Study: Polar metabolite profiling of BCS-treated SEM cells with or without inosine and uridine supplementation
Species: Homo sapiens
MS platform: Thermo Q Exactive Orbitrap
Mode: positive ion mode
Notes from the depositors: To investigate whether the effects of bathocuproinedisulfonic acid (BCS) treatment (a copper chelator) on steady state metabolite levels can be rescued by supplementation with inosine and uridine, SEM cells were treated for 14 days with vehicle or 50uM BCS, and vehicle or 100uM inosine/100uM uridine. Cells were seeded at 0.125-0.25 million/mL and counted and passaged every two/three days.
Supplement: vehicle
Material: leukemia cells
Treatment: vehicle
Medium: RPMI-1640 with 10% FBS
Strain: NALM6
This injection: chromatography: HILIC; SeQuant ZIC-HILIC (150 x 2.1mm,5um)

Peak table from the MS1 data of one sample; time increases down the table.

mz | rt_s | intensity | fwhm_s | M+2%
961.607 | 117 | 4.3e5 | 11 | -
87.511 | 118 | 9.7e5 | 28 | -
844.047 | 118 | 9.7e5 | 16 | -
81.505 | 118 | 8.9e5 | 23 | -
815.515 | 118 | 8.8e5 | 22 | -
534.858 | 118 | 8.0e5 | 24 | -
78.174 | 118 | 8.0e5 | 19 | -
781.556 | 118 | 6.7e5 | 21 | -
629.549 | 118 | 6.0e5 | 20 | -
84.396 | 118 | 5.8e5 | 14 | -
699.471 | 118 | 5.5e5 | 10 | -
87.735 | 118 | 5.4e5 | 21 | -
555.354 | 118 | 5.3e5 | 14 | -
115.075 | 118 | 5.1e5 | 40 | -
776.552 | 118 | 4.9e5 | 13 | -
716.522 | 118 | 4.4e5 | 14 | -
849.013 | 120 | 9.0e5 | 18 | -
775.638 | 120 | 8.5e5 | 30 | -
612.555 | 120 | 7.7e5 | 25 | -
538.520 | 120 | 7.6e5 | 32 | -
675.541 | 120 | 7.6e5 | 24 | -
740.522 | 120 | 6.8e5 | 29 | -
457.303 | 120 | 6.3e5 | 22 | -
614.446 | 120 | 6.2e5 | 21 | -
800.613 | 120 | 6.2e5 | 29 | -
890.565 | 120 | 5.1e5 | 13 | -
743.497 | 121 | 9.6e5 | 18 | -
802.000 | 121 | 9.1e5 | 25 | -
731.604 | 121 | 7.1e5 | 15 | -
797.622 | 122 | 9.7e5 | 26 | -
658.473 | 122 | 9.0e5 | 23 | -
572.356 | 122 | 7.2e5 | 6 | -
426.305 | 122 | 7.1e5 | 28 | -
791.622 | 122 | 6.8e5 | 28 | -
254.211 | 123 | 6.8e5 | 16 | -
719.540 | 123 | 5.6e5 | 42 | -
838.627 | 123 | 5.6e5 | 16 | -
756.499 | 123 | 5.4e5 | 30 | -
277.200 | 123 | 5.3e5 | 36 | -
79.603 | 123 | 4.5e5 | 7 | -
